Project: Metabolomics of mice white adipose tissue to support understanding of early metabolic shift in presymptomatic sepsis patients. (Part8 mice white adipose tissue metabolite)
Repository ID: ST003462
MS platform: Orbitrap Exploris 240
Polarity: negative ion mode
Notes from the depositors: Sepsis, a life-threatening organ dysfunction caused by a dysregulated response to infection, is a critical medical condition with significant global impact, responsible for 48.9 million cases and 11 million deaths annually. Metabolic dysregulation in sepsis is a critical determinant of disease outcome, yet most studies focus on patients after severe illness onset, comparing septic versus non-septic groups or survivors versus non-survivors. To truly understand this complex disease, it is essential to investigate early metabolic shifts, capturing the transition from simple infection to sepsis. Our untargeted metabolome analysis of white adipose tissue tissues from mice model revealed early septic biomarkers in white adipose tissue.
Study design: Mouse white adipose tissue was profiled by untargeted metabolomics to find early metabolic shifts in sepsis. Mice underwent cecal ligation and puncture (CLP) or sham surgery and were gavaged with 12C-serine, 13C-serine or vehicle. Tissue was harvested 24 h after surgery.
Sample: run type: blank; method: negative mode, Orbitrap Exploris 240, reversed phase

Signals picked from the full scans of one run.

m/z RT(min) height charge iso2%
193.839 12.86 2.7e4 - -
672.780 12.87 4.5e4 - -
164.836 12.87 4.1e4 - -
172.894 12.87 3.9e4 - -
532.788 12.87 2.8e4 - -
186.114 12.87 2.7e4 - -
557.871 12.87 2.7e4 - -
175.962 12.88 6.3e4 - -
244.884 12.88 3.7e4 - -
397.139 12.88 3.3e4 - -
422.153 12.88 3.3e4 - -
250.884 12.89 4.7e4 - -
530.792 12.89 3.9e4 - -
522.777 12.89 3.4e4 - -
404.954 12.89 3.3e4 - -
203.074 12.89 3.0e4 - -
305.870 12.91 4.3e4 - -
292.883 12.91 3.7e4 - -
156.895 12.91 3.3e4 - -
660.710 12.91 2.8e4 - -
127.867 12.91 2.8e4 - -
611.718 12.91 2.7e4 - -
489.826 12.92 4.9e4 - -
218.952 12.92 4.6e4 - -
437.814 12.92 3.8e4 - -
118.993 12.92 3.5e4 - -
130.939 12.92 2.8e4 - -
135.895 12.92 2.5e4 - -
171.947 12.93 4.2e4 - -
201.866 12.93 4.2e4 - -
157.863 12.93 3.4e4 - -
450.843 12.93 3.3e4 - -
178.949 12.93 3.1e4 - -
355.849 12.93 2.7e4 - -
612.748 12.93 2.6e4 - -
308.864 12.94 3.9e4 - -
187.098 12.94 3.2e4 - -
285.853 12.94 3.1e4 - -
532.809 12.94 2.8e4 - -
462.878 12.95 8.4e4 - -
